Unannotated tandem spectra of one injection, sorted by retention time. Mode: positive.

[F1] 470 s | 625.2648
peaks <- data.frame(mz = c(172.0935, 245.9376, 267.9381, 269.9332, 287.9464, 290.9232, 351.9603, 373.9666, 393.9717, 413.9787, 415.9641, 451.2136, 465.2337, 475.9901, 476.2476, 476.9883, 477.9825, 478.9893, 492.1959, 493.2582, 494.2634, 495.2718, 505.3480, 517.2484, 521.2557, 540.0015, 559.0258, 561.2505, 562.2488, 565.2443, 581.2748, 622.0302, 623.0320, 623.2796, 623.3718, 625.2646),
  y = c(10, 7, 8, 11, 8, 7, 7, 5, 13, 6, 10, 7, 6, 7, 6, 7, 18, 8, 6, 8, 9, 6, 7, 7, 7, 22, 7, 6, 9, 8, 19, 100, 33, 23, 12, 61))

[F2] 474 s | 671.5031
peaks <- data.frame(mz = c(243.1602, 507.4426, 508.4402, 669.4909, 671.5018),
  y = c(5, 9, 6, 100, 30))

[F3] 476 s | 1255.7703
peaks <- data.frame(mz = c(609.2704, 610.2715, 611.2761),
  y = c(100, 42, 11))

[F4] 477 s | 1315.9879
peaks <- data.frame(mz = c(609.2634, 647.1810, 669.4901, 669.5945, 670.3696, 670.4938, 671.5000),
  y = c(13, 6, 100, 5, 7, 61, 20))

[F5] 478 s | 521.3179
peaks <- data.frame(mz = c(111.0429, 136.9960, 194.9993, 254.0985, 285.2463, 519.4011, 521.3188),
  y = c(46, 6, 5, 8, 6, 5, 100))

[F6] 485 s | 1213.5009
peaks <- data.frame(mz = c(607.2542, 608.2573, 609.2631, 625.2698, 670.2369),
  y = c(100, 39, 5, 13, 4))

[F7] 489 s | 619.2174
peaks <- data.frame(mz = c(247.9346, 287.9482, 289.9429, 311.9426, 331.9677, 351.9600, 413.9749, 446.2421, 447.2516, 455.9855, 459.2198, 472.2264, 473.2296, 474.2379, 475.2437, 475.9908, 476.2593, 477.9920, 486.2117, 488.2242, 489.2253, 490.2340, 491.1992, 493.9965, 497.1901, 498.2100, 499.2087, 500.2191, 517.2263, 519.2072, 532.2078, 534.2219, 536.2390, 540.0048, 558.0152, 619.2151),
  y = c(12, 11, 14, 18, 12, 13, 26, 21, 14, 29, 14, 47, 27, 100, 23, 18, 18, 23, 16, 29, 29, 20, 15, 12, 10, 18, 29, 34, 19, 10, 11, 61, 13, 40, 32, 40))

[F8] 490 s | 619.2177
peaks <- data.frame(mz = c(185.9493, 191.9578, 245.9343, 247.9274, 254.9307, 257.1819, 268.9271, 287.9471, 291.9450, 311.9488, 331.9558, 393.9707, 413.9760, 415.9762, 455.9894, 472.2257, 473.2316, 474.2408, 475.9928, 477.9889, 478.0788, 487.2080, 489.2208, 490.2328, 499.2165, 500.2153, 501.2199, 532.2231, 534.2208, 540.0042, 541.0054, 558.0240, 561.2512, 619.2130),
  y = c(19, 19, 34, 29, 18, 17, 28, 34, 23, 40, 24, 100, 67, 31, 40, 38, 26, 48, 72, 85, 30, 20, 42, 34, 27, 26, 23, 31, 35, 80, 23, 37, 26, 40))

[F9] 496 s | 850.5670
peaks <- data.frame(mz = c(607.3872, 631.2457, 814.5414, 832.5594, 847.5222, 848.5817, 850.5672),
  y = c(5, 5, 5, 5, 5, 4, 100))

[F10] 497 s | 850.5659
peaks <- data.frame(mz = c(109.1034, 117.0897, 173.1134, 191.0961, 286.0925, 313.2788, 322.1172, 390.2669, 832.5515, 832.6901, 833.5621, 850.5648),
  y = c(3, 6, 6, 3, 7, 3, 5, 3, 8, 3, 4, 100))

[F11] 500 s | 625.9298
peaks <- data.frame(mz = c(133.0870, 157.1177, 177.1086, 179.1159, 188.1030, 221.1371, 289.1584, 377.2122, 451.2218, 466.2352, 492.2185, 494.2590, 505.2471, 521.2654, 526.2523, 537.2424, 538.2513, 539.2559, 563.2383, 565.2448, 566.2490, 567.2443, 581.2747, 607.2536, 607.3945, 611.3344, 614.9362, 615.4401, 617.4153, 622.0255, 623.0272, 623.2860, 623.4501, 623.9567, 624.0392, 625.9387),
  y = c(61, 14, 21, 13, 16, 22, 19, 30, 15, 20, 27, 23, 18, 32, 17, 36, 37, 42, 20, 41, 24, 23, 30, 22, 18, 14, 39, 25, 41, 85, 100, 36, 36, 41, 29, 67))

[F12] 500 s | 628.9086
peaks <- data.frame(mz = c(133.0861, 144.0749, 221.1373, 322.2388, 333.2003, 377.2211, 389.2507, 505.3427, 514.2312, 522.2521, 537.2210, 538.2536, 539.2683, 551.3560, 563.3751, 566.2514, 617.4190, 617.9254, 625.2635, 625.9284, 626.2665, 626.4297, 626.9376, 627.2673, 628.9087),
  y = c(27, 12, 18, 12, 14, 13, 18, 20, 13, 16, 26, 26, 23, 15, 12, 18, 21, 23, 25, 37, 61, 45, 19, 28, 100))

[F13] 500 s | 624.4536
peaks <- data.frame(mz = c(133.0833, 177.1115, 466.2348, 475.9990, 477.9861, 538.2566, 540.0041, 565.2415, 566.2446, 607.2552, 617.4187, 622.0285),
  y = c(7, 6, 4, 5, 5, 8, 11, 4, 5, 4, 6, 100))

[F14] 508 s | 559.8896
peaks <- data.frame(mz = c(111.1182, 133.0857, 134.0908, 166.0902, 177.1140, 210.1184, 221.1360, 232.1272, 243.1594, 269.2934, 276.1621, 313.3124, 333.1889, 344.2622, 377.2081, 421.2416, 428.2911, 437.2894, 439.2570, 439.7449, 441.2480, 472.3330, 525.2914, 526.3663, 548.9017, 549.3990, 551.3779, 551.8753, 552.0199, 552.3817, 557.4003, 557.9083, 558.3885, 559.8893),
  y = c(19, 100, 20, 29, 31, 31, 38, 25, 20, 18, 15, 25, 19, 22, 21, 20, 17, 17, 33, 24, 16, 20, 17, 22, 21, 18, 68, 68, 17, 33, 39, 25, 30, 93))

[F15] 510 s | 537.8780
peaks <- data.frame(mz = c(133.0859, 144.0772, 177.1122, 199.1279, 210.1171, 221.1401, 232.1290, 251.2360, 254.1434, 276.1595, 300.2246, 309.1886, 313.2861, 313.3103, 313.3501, 322.2383, 333.1922, 357.3419, 366.2626, 388.2752, 414.7637, 415.2530, 417.2385, 417.7405, 418.2450, 526.8798, 529.3643, 529.8625, 535.4046, 535.9006, 537.8760),
  y = c(65, 29, 66, 14, 31, 29, 23, 19, 24, 31, 32, 20, 16, 18, 20, 13, 22, 17, 14, 19, 20, 13, 29, 37, 24, 42, 28, 60, 28, 30, 100))

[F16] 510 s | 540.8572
peaks <- data.frame(mz = c(133.0864, 144.0788, 166.0877, 177.1150, 210.1140, 232.1304, 254.1405, 298.1646, 313.2700, 322.2441, 377.2140, 410.2963, 417.2373, 417.7415, 421.2535, 481.2661, 523.4679, 529.8656, 530.3547, 537.4331, 537.8841, 538.3771, 538.8799, 539.2895, 540.8545),
  y = c(28, 10, 10, 14, 25, 19, 22, 9, 10, 10, 23, 9, 12, 9, 9, 12, 9, 42, 18, 10, 17, 49, 19, 23, 100))

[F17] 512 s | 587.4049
peaks <- data.frame(mz = c(322.3109, 323.3140, 323.3684, 324.3152, 340.3234, 341.3288, 405.4066, 487.2566, 531.2333, 533.2507, 569.4069, 587.4076),
  y = c(100, 24, 4, 5, 13, 7, 5, 7, 5, 9, 5, 29))

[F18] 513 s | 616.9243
peaks <- data.frame(mz = c(111.1171, 133.0845, 144.0789, 155.1024, 166.0886, 175.0989, 177.1127, 221.1381, 254.1389, 276.1538, 295.6953, 339.3218, 377.3042, 383.3532, 393.2150, 423.4184, 441.4312, 483.2802, 491.3142, 539.2420, 540.2430, 541.2508, 603.4830, 605.9284, 606.4291, 606.9327, 608.4135, 608.9142, 609.4102, 614.2949, 614.4507, 614.9464, 615.2601, 615.3443, 616.9207),
  y = c(8, 32, 22, 9, 15, 9, 21, 7, 12, 7, 8, 9, 6, 9, 8, 10, 13, 10, 7, 37, 20, 6, 9, 19, 26, 10, 14, 25, 8, 6, 33, 31, 19, 7, 100))

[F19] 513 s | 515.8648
peaks <- data.frame(mz = c(133.0868, 144.0721, 177.1123, 178.1124, 188.1000, 210.1192, 221.1401, 232.1289, 243.1523, 254.1409, 265.1651, 266.1705, 276.1543, 298.1657, 298.6736, 313.3112, 343.2036, 344.7557, 349.1821, 353.2224, 357.3339, 363.7715, 366.2693, 384.2365, 392.7450, 395.2272, 395.7246, 421.2436, 481.2621, 504.8744, 505.3625, 507.3507, 507.8563, 508.3520, 513.9014, 515.8636),
  y = c(77, 26, 35, 19, 24, 64, 21, 30, 14, 33, 15, 16, 19, 20, 15, 20, 24, 32, 20, 20, 21, 14, 26, 14, 25, 46, 49, 17, 21, 59, 26, 100, 51, 21, 14, 67))

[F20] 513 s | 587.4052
peaks <- data.frame(mz = c(102.0923, 322.3097, 323.3148, 340.3193, 341.3229, 587.4068),
  y = c(4, 100, 22, 13, 8, 9))

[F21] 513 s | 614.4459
peaks <- data.frame(mz = c(102.0688, 117.0971, 133.0862, 144.0788, 166.0891, 175.1337, 177.1163, 188.1030, 232.1247, 233.1753, 254.1471, 283.1745, 295.6885, 305.1533, 349.1847, 393.2115, 420.8344, 480.7933, 483.2793, 483.7806, 523.2737, 539.2426, 540.2430, 552.2599, 569.3200, 605.9374, 606.4337, 606.9380, 608.4105, 608.9187, 609.4177, 611.2781, 612.2817, 612.4621, 612.5033, 614.4438),
  y = c(41, 26, 87, 65, 31, 35, 40, 32, 22, 28, 27, 21, 42, 29, 21, 34, 22, 25, 32, 25, 21, 100, 68, 28, 23, 39, 54, 36, 64, 24, 29, 71, 36, 36, 41, 73))

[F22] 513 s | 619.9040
peaks <- data.frame(mz = c(133.0877, 144.0753, 177.1108, 210.1160, 276.1530, 305.1494, 335.2515, 349.1755, 393.2079, 441.4326, 477.9904, 478.9783, 485.2317, 486.2256, 487.2237, 513.3474, 515.2464, 531.2377, 532.2451, 540.0054, 541.2343, 549.2474, 549.3594, 558.0097, 559.2335, 591.2587, 592.2690, 608.4076, 608.9084, 609.4123, 609.9088, 613.3391, 616.9259, 617.4288, 617.9268, 619.9013),
  y = c(8, 13, 10, 9, 10, 11, 12, 11, 9, 18, 14, 11, 9, 10, 9, 10, 14, 58, 12, 28, 8, 39, 11, 19, 30, 62, 19, 32, 15, 11, 10, 8, 60, 39, 51, 100))

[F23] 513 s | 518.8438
peaks <- data.frame(mz = c(133.0861, 166.0929, 177.1096, 188.1024, 199.0948, 210.1148, 221.1360, 232.1278, 254.1407, 276.1556, 300.7277, 322.2388, 333.1878, 377.2084, 395.2265, 395.7241, 421.2384, 479.2475, 485.3415, 507.3509, 507.8530, 508.3554, 515.8712, 516.3619, 516.8762, 517.2617, 518.8419),
  y = c(43, 19, 38, 32, 10, 35, 26, 14, 16, 21, 18, 19, 10, 15, 24, 44, 13, 17, 10, 33, 30, 17, 50, 20, 11, 10, 100))

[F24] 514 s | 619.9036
peaks <- data.frame(mz = c(133.0883, 175.1318, 177.1121, 199.1294, 219.1589, 232.1338, 254.1503, 393.9719, 415.9744, 423.4219, 446.2430, 455.9862, 466.9309, 475.9909, 477.9958, 485.2314, 500.2090, 531.2357, 532.2338, 535.2281, 537.2591, 540.0070, 549.2477, 550.2466, 558.0119, 559.2325, 560.2327, 591.2603, 592.2606, 608.4117, 608.9191, 609.4044, 616.9260, 617.4335, 617.9225, 619.9048),
  y = c(23, 14, 17, 11, 14, 10, 11, 16, 14, 19, 12, 12, 13, 17, 14, 18, 18, 28, 13, 14, 12, 77, 34, 12, 12, 52, 10, 90, 17, 16, 15, 16, 46, 39, 15, 100))

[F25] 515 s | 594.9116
peaks <- data.frame(mz = c(133.0853, 139.0396, 144.0756, 177.1118, 221.1337, 393.2082, 461.2584, 533.2518, 534.2604, 583.9220, 584.4243, 586.3962, 592.3280, 592.4365, 592.9381, 593.2753, 594.9105),
  y = c(9, 4, 6, 9, 4, 5, 4, 10, 7, 7, 5, 11, 4, 4, 7, 100, 24))

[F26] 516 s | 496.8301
peaks <- data.frame(mz = c(133.0859, 134.0931, 144.0767, 166.0917, 172.1008, 177.1096, 188.1020, 210.1117, 232.1305, 254.1008, 254.1460, 276.1582, 299.1693, 331.1741, 366.2705, 373.2132, 373.7153, 375.1980, 441.3077, 485.3400, 485.8376, 486.3400, 494.5634, 496.8328),
  y = c(22, 14, 11, 22, 12, 11, 20, 20, 10, 11, 9, 19, 8, 9, 13, 26, 19, 10, 8, 23, 45, 13, 18, 100))

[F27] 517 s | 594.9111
peaks <- data.frame(mz = c(97.0284, 111.1155, 133.0872, 139.0398, 144.0770, 177.1112, 188.1037, 210.1146, 221.1382, 254.1418, 349.1797, 437.2394, 460.2222, 533.2515, 534.2548, 583.9130, 584.4240, 586.3960, 586.9023, 587.4016, 591.3259, 592.3274, 592.4310, 592.4720, 592.9280, 593.2742, 594.9108),
  y = c(8, 6, 16, 11, 9, 17, 9, 5, 6, 5, 5, 4, 5, 13, 8, 8, 8, 16, 14, 5, 6, 18, 8, 5, 4, 100, 19))

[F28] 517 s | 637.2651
peaks <- data.frame(mz = c(219.1580, 447.3029, 476.2182, 486.1958, 491.2431, 492.2523, 493.2487, 501.2270, 502.2358, 504.2292, 505.2559, 506.2504, 518.2172, 522.2194, 534.2567, 535.2321, 549.2542, 549.3396, 550.2556, 551.2587, 552.2565, 563.2352, 564.2325, 577.2432, 605.2585, 609.2726, 618.4476, 637.2655),
  y = c(3, 3, 3, 4, 30, 9, 4, 10, 5, 3, 7, 4, 3, 4, 4, 13, 5, 4, 58, 27, 4, 10, 7, 3, 3, 5, 4, 100))

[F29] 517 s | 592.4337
peaks <- data.frame(mz = c(97.0277, 111.1129, 133.0858, 139.0385, 140.0449, 144.0793, 166.0904, 177.1130, 245.1308, 249.2593, 261.0106, 276.1542, 289.1686, 295.1945, 313.2705, 321.0334, 339.3225, 461.2718, 531.3115, 533.2530, 534.2583, 573.4743, 583.9169, 584.4285, 586.3995, 586.8989, 592.4360),
  y = c(48, 25, 36, 100, 22, 28, 13, 31, 12, 12, 11, 25, 20, 12, 25, 26, 12, 14, 12, 24, 36, 16, 20, 35, 23, 17, 29))

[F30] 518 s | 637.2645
peaks <- data.frame(mz = c(173.1160, 203.7719, 301.2080, 459.2210, 473.2308, 491.2425, 492.2495, 500.2218, 501.2289, 502.2327, 503.2031, 505.2544, 506.2728, 520.2438, 533.2509, 535.2352, 536.2288, 546.2090, 550.2565, 551.2631, 552.2663, 563.2316, 564.2236, 565.4293, 635.2518, 635.5143, 637.2635),
  y = c(4, 5, 4, 4, 4, 31, 11, 5, 12, 3, 8, 7, 4, 5, 3, 7, 8, 3, 50, 26, 10, 6, 4, 4, 8, 4, 100))

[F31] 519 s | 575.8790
peaks <- data.frame(mz = c(133.0837, 139.0384, 144.0771, 163.1446, 177.1148, 188.1055, 232.1360, 254.1436, 298.1713, 301.2101, 313.7378, 339.3282, 357.2632, 357.7597, 379.2798, 439.2491, 525.2855, 564.3889, 564.8817, 565.3876, 570.3167, 572.9027, 573.3998, 573.8992, 575.8760),
  y = c(22, 19, 19, 8, 12, 10, 9, 9, 9, 44, 14, 19, 9, 18, 10, 16, 8, 21, 13, 19, 10, 41, 45, 29, 100))

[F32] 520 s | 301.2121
peaks <- data.frame(mz = c(103.0762, 117.0922, 164.1544, 239.2357, 240.2423, 257.2466, 258.2516, 259.2540, 276.2625, 277.2714, 301.2113),
  y = c(3, 3, 3, 5, 4, 14, 44, 4, 15, 3, 100))

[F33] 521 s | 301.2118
peaks <- data.frame(mz = c(133.1120, 239.2378, 240.2374, 257.2478, 258.2499, 259.2545, 276.2596, 277.2620, 299.1523, 301.2111),
  y = c(5, 5, 11, 10, 79, 14, 30, 7, 6, 100))

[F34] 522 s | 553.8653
peaks <- data.frame(mz = c(109.1015, 133.0870, 144.0820, 166.0894, 177.1125, 188.1039, 210.1142, 223.0629, 232.1277, 254.1409, 276.1539, 285.0054, 301.2109, 305.1547, 314.2041, 339.3286, 349.1875, 357.7616, 371.1057, 379.7729, 393.2032, 417.7432, 435.2448, 477.2246, 481.2575, 507.2776, 508.2675, 542.3671, 542.8801, 543.3802, 550.8803, 551.2678, 551.3885, 551.8848, 552.2661, 553.8641),
  y = c(6, 10, 5, 17, 9, 5, 9, 7, 11, 19, 19, 7, 100, 7, 6, 8, 6, 5, 6, 9, 10, 8, 6, 7, 5, 7, 7, 16, 22, 9, 19, 69, 30, 16, 31, 83))

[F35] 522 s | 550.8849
peaks <- data.frame(mz = c(125.1302, 133.0845, 134.0898, 144.0764, 177.1129, 188.1017, 194.9978, 210.1140, 221.1369, 232.1302, 298.1663, 309.1869, 335.2475, 357.2569, 375.2345, 393.2051, 417.2398, 417.7321, 437.2331, 438.2427, 463.2153, 503.2453, 508.2983, 531.3441, 539.8961, 540.3983, 542.3788, 542.8722, 543.3674, 543.8727, 548.3267, 548.4119, 548.8875, 549.2848, 549.3431, 550.8876),
  y = c(23, 90, 21, 24, 44, 37, 22, 68, 34, 23, 23, 29, 19, 32, 26, 17, 73, 34, 26, 22, 17, 21, 22, 19, 32, 41, 38, 61, 17, 17, 28, 23, 26, 62, 20, 100))

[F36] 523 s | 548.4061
peaks <- data.frame(mz = c(97.1003, 133.0875, 144.0788, 177.1118, 193.1925, 210.1150, 232.1278, 254.1377, 276.1518, 339.3192, 379.7804, 406.2493, 414.7604, 415.2625, 415.7711, 417.2416, 417.7365, 463.2104, 478.2315, 507.2736, 521.2441, 522.2319, 525.2838, 539.8994, 542.3723, 542.8784, 545.3602, 546.4902),
  y = c(36, 43, 45, 75, 21, 39, 43, 59, 25, 47, 33, 23, 100, 31, 22, 45, 26, 31, 30, 26, 46, 28, 22, 23, 70, 49, 38, 50))

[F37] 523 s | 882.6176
peaks <- data.frame(mz = c(117.0886, 143.0904, 172.1066, 174.1202, 175.1295, 205.1452, 233.1736, 375.2515, 563.3782, 593.3812, 607.3903, 665.4378, 709.4450, 782.5292, 793.5413, 878.6741, 879.5563, 880.5435, 882.6174),
  y = c(8, 7, 8, 9, 11, 8, 9, 10, 11, 13, 12, 15, 8, 12, 10, 19, 9, 11, 100))

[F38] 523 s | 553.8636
peaks <- data.frame(mz = c(166.0868, 177.1103, 210.1152, 232.1261, 298.1657, 301.2086, 313.2407, 349.1801, 393.2127, 417.2451, 463.2217, 464.2224, 542.3677, 542.8726, 543.3737, 550.8837, 551.2628, 551.8882, 552.2697, 553.8675),
  y = c(5, 7, 5, 12, 5, 23, 7, 8, 7, 11, 6, 5, 7, 8, 6, 9, 100, 4, 58, 28))

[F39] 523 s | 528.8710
peaks <- data.frame(mz = c(131.0694, 133.0855, 144.0758, 166.0893, 175.0964, 177.1128, 188.0983, 210.1133, 221.1379, 232.1300, 241.1278, 243.1527, 254.1409, 265.1641, 276.1557, 283.1773, 313.2306, 339.3246, 357.2583, 384.2426, 393.2071, 393.2452, 395.2265, 395.7274, 423.3415, 437.2298, 517.8818, 518.3782, 518.8853, 520.3600, 520.8622, 521.3591, 525.2905, 526.3006, 526.3871, 528.8700),
  y = c(18, 86, 38, 48, 19, 38, 31, 33, 53, 32, 27, 21, 40, 18, 29, 18, 19, 17, 22, 27, 17, 31, 54, 44, 17, 26, 47, 48, 24, 84, 100, 17, 36, 22, 17, 96))

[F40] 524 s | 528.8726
peaks <- data.frame(mz = c(97.1023, 111.1144, 133.0858, 144.0803, 166.0903, 177.1114, 178.1127, 188.1036, 210.1166, 221.1381, 232.1337, 254.1412, 276.1579, 349.1856, 379.7784, 384.2314, 392.7480, 395.2252, 395.7268, 437.2373, 476.3104, 511.3687, 517.8820, 518.3810, 520.3596, 520.8552, 521.3619, 521.8597, 525.2899, 526.9072, 528.8726),
  y = c(21, 12, 55, 29, 37, 48, 12, 20, 20, 24, 39, 51, 21, 15, 17, 31, 21, 80, 19, 15, 12, 11, 24, 35, 86, 68, 27, 19, 21, 18, 100))

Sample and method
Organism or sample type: Cyanobacteria
MS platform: maXis
Data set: Cyanobacteria Plate 32 33 34
Tags: cyanobacterial extracts
MassIVE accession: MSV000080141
